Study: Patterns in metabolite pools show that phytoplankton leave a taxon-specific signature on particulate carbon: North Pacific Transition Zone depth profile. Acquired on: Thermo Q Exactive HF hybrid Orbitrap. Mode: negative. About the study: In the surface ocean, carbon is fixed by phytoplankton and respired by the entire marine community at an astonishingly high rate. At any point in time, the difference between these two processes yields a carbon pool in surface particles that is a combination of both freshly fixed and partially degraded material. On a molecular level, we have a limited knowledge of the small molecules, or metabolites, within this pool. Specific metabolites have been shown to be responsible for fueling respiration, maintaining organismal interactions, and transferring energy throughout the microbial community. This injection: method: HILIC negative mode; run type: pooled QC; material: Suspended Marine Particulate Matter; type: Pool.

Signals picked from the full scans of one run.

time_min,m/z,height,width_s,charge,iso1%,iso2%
9.53,132.867,1.9e6,6,-,-,-
9.53,60.967,1.1e6,6,-,-,-
9.55,169.833,1.4e6,22,-,-,-
9.55,61.017,9.7e5,6,-,-,-
9.55,171.831,8.4e5,20,-,-,-
9.56,167.836,1.1e6,22,-,-,-
9.58,83.024,6.6e5,9,-,-,-
9.61,94.980,1.3e6,24,-,-,-
9.66,128.891,1.8e6,5,-,-,-
9.69,60.870,5.7e5,9,-,-,-
9.73,60.008,1.8e6,8,-,-,-
9.76,61.001,7.3e5,18,-,-,-
9.76,134.894,6.8e5,40,-,-,-
9.76,83.024,6.0e5,11,-,-,-
9.78,136.862,9.6e5,61,-,-,-
9.85,132.867,3.4e6,59,-,-,-
9.85,134.864,2.5e6,62,-,-,-
9.85,60.967,5.7e5,17,-,-,-
9.87,61.017,5.4e5,11,-,-,-
9.88,110.925,6.2e5,12,-,-,-
9.90,94.924,6.1e5,16,-,-,-
9.98,131.889,8.2e5,27,-,-,-
9.98,94.924,7.0e5,6,-,-,-
10.08,155.001,1.4e6,19,-,-,-
10.15,61.987,2.0e6,9,-,-,-
10.15,244.083,7.2e5,9,1,12,-
10.16,114.935,5.9e5,8,-,-,-
10.19,197.808,5.1e6,5,-,-,-
10.19,160.841,2.4e6,5,-,-,-
10.19,162.839,2.2e6,6,-,-,-
10.19,92.927,1.5e6,71,-,-,-
10.19,94.924,1.0e6,53,-,-,-
10.21,61.987,2.4e6,120,-,-,-
10.21,106.040,2.2e6,5,1,6,-
10.21,129.892,8.5e5,41,-,-,-
10.21,107.035,5.6e5,4,-,-,-
10.24,62.996,1.7e6,16,-,-,-
10.27,246.058,2.4e6,58,-,-,-
10.27,196.065,5.7e5,59,-,-,-
10.28,248.055,8.7e5,60,-,-,-
10.30,114.935,5.3e5,34,-,-,-
10.31,78.918,6.0e5,17,-,-,-
10.35,87.972,4.8e5,11,-,-,-
10.48,89.969,4.8e5,12,-,-,-
10.88,123.901,5.7e5,11,-,-,-
10.93,328.485,6.8e5,19,-,-,-
10.93,330.482,6.8e5,19,-,-,-
10.93,303.980,6.7e5,24,-,-,-
10.93,248.980,6.0e5,24,-,-,-
10.93,354.987,5.6e5,21,-,-,-
10.95,193.979,2.4e6,23,-,-,-
10.95,197.973,1.6e6,24,-,-,-
10.95,123.948,7.8e5,21,-,-,-
10.95,462.991,6.6e5,21,1,44,74
10.95,108.919,4.8e5,22,-,-,-
10.95,246.983,4.8e5,26,-,-,-
10.96,142.972,3.4e6,22,-,-,-
10.96,87.972,2.7e6,22,-,-,-
10.96,301.983,7.7e5,25,-,-,-
10.96,125.945,7.5e5,23,-,-,-
10.96,356.984,6.4e5,21,-,-,-
10.96,355.985,5.3e5,16,-,-,-
10.98,70.945,1.3e7,31,-,-,-
10.98,72.942,1.1e7,31,-,-,-
10.98,140.975,3.5e6,21,-,-,-
10.98,195.976,3.3e6,24,-,-,-
10.98,74.939,2.2e6,32,-,-,-
10.98,89.969,1.8e6,24,-,-,-
10.98,144.969,1.1e6,21,-,-,-
10.98,329.484,8.4e5,19,-,-,-
10.98,250.977,5.2e5,24,-,-,-
11.02,128.891,1.8e7,9,1,13,-
11.04,130.888,2.0e7,8,1,11,39
11.04,110.925,3.0e6,6,1,12,77
11.04,61.995,1.8e6,5,-,-,-
11.04,134.883,1.4e6,8,-,-,-
11.04,106.040,6.6e5,4,-,-,-
11.04,114.919,5.6e5,5,-,-,-
11.05,96.969,5.4e7,41,1,1,38
11.05,132.867,2.8e6,9,-,-,-
11.05,134.864,2.0e6,7,-,-,-
11.07,80.916,1.3e6,162,-,-,-
11.07,136.862,7.9e5,8,-,-,-
11.07,134.894,4.7e5,11,-,-,-
11.08,92.959,1.3e6,73,1,14,43
11.08,78.918,1.1e6,152,-,-,-
11.08,169.833,6.4e5,13,-,-,-
11.08,167.836,5.2e5,12,-,-,-
11.13,124.007,4.5e6,10,1,2,4
11.15,60.870,4.9e5,10,-,-,-
11.18,61.017,5.8e5,6,-,-,-
11.23,60.983,7.0e5,6,-,-,-
11.24,114.935,6.7e5,16,-,-,-
11.29,123.901,1.7e6,18,-,-,-
11.30,60.870,5.7e5,5,-,-,-
11.32,60.983,8.6e5,9,-,-,-
11.33,106.040,1.9e6,9,-,-,-
11.33,107.035,6.6e5,17,-,-,-
11.33,132.056,5.2e5,4,-,-,-
11.37,60.967,5.5e5,7,-,-,-
11.55,61.001,9.8e5,24,-,-,-
11.55,60.983,8.4e5,9,-,-,-
11.61,60.983,7.6e5,4,-,-,-
11.62,60.870,4.7e5,18,-,-,-
11.64,353.150,1.4e6,9,-,-,-
11.64,60.967,7.5e5,5,-,-,-
11.64,348.870,6.1e5,183,-,-,-
11.65,123.901,1.7e6,39,-,-,-
11.65,80.964,8.5e5,50,-,-,-
11.67,166.054,1.5e6,168,-,-,-
11.67,60.983,1.0e6,10,-,-,-
11.72,94.980,1.3e6,145,-,-,-
11.72,61.002,5.0e5,5,-,-,-
11.75,106.040,1.8e6,5,-,-,-
11.75,132.056,5.4e5,5,-,-,-
11.75,60.870,5.1e5,6,-,-,-
11.85,132.984,9.2e5,61,-,-,-
11.91,96.959,4.8e5,77,-,-,-
11.96,60.983,9.4e5,7,-,-,-
12.05,60.983,8.8e5,6,-,-,-
12.08,248.974,1.4e7,226,-,-,-
12.08,61.017,6.1e5,5,-,-,-
12.14,60.870,5.0e5,10,-,-,-
12.16,123.901,1.6e6,16,-,-,-
12.19,60.983,9.9e5,5,-,-,-
12.19,61.002,6.6e5,5,-,-,-
12.22,106.040,2.3e6,7,-,-,-
12.22,107.035,9.3e5,4,-,-,-
12.23,60.983,9.4e5,4,-,-,-
12.23,165.019,4.7e5,16,-,-,-
12.34,351.042,6.7e5,12,-,-,-
12.38,83.024,6.6e5,5,-,-,-
12.38,109.040,6.2e5,10,-,-,-
12.41,61.017,6.2e5,10,-,-,-
12.43,146.045,1.2e6,8,-,-,-
12.44,114.935,8.3e5,69,-,-,-
12.49,317.055,6.1e5,10,-,-,-
12.50,353.150,1.1e6,10,-,-,-
12.52,60.983,9.4e5,4,-,-,-
12.52,61.001,6.5e5,5,-,-,-
12.52,60.870,4.8e5,6,-,-,-
12.55,61.017,1.0e6,17,-,-,-
12.65,60.967,1.2e6,13,-,-,-
12.70,346.873,8.4e5,186,-,-,-
12.72,125.899,7.7e5,171,-,-,-
12.75,83.024,6.0e5,8,-,-,-
12.78,60.983,1.0e6,15,-,-,-
12.79,106.040,3.0e6,4,1,6,-
12.79,107.035,1.2e6,5,-,-,-
12.79,132.056,6.3e5,9,-,-,-
12.79,145.051,4.8e5,6,-,-,-
12.84,123.901,1.8e6,12,-,-,-
12.91,106.040,2.0e6,5,-,-,-
12.91,60.967,1.0e6,6,-,-,-
12.91,132.056,5.2e5,6,-,-,-
12.93,109.040,7.4e5,4,-,-,-
12.93,83.024,5.4e5,4,-,-,-
12.99,60.983,1.0e6,7,-,-,-
13.00,60.967,1.3e6,14,-,-,-
13.00,61.017,1.2e6,14,-,-,-
13.09,60.983,1.1e6,11,-,-,-
13.09,61.002,5.1e5,3,-,-,-
13.12,106.040,3.1e6,5,-,-,-
13.12,107.035,1.1e6,5,-,-,-
13.12,109.040,8.6e5,4,-,-,-
13.12,83.024,6.3e5,6,-,-,-
13.12,132.056,6.0e5,7,-,-,-
13.12,91.029,4.9e5,6,-,-,-
13.14,60.870,6.4e5,5,-,-,-
13.23,123.901,1.8e6,22,-,-,-
13.26,121.044,2.8e6,9,1,4,-
13.26,60.983,9.3e5,4,-,-,-
13.30,60.967,1.3e6,11,-,-,-
13.38,60.983,9.8e5,5,-,-,-
13.42,132.867,5.0e5,26,-,-,-
13.44,60.870,5.7e5,12,-,-,-
13.53,60.870,5.8e5,7,-,-,-
13.55,60.967,1.3e6,14,-,-,-
13.56,60.983,1.1e6,13,-,-,-
13.58,61.002,6.5e5,6,-,-,-
13.62,106.040,2.6e6,11,-,-,-
13.62,109.040,7.6e5,9,-,-,-
13.62,83.024,7.1e5,9,-,-,-
13.65,107.035,7.6e5,6,-,-,-
13.70,60.983,1.0e6,4,-,-,-
13.73,123.901,1.7e6,52,-,-,-
13.74,133.984,9.1e5,99,-,-,-
13.85,60.008,2.2e6,85,-,-,-
13.86,61.017,9.4e5,5,-,-,-
13.95,60.983,1.2e6,17,-,-,-
14.00,60.967,1.3e6,11,-,-,-
14.03,125.899,6.3e5,15,-,-,-
14.04,61.001,9.3e5,5,-,-,-
14.09,133.013,5.4e5,9,-,-,-
14.12,98.966,2.4e6,7,-,-,-
14.15,106.040,2.5e6,12,-,-,-
14.16,60.983,9.5e5,10,-,-,-
14.18,107.035,8.7e5,9,-,-,-
14.19,98.966,2.5e6,7,-,-,-
14.21,60.008,2.8e6,23,-,-,-
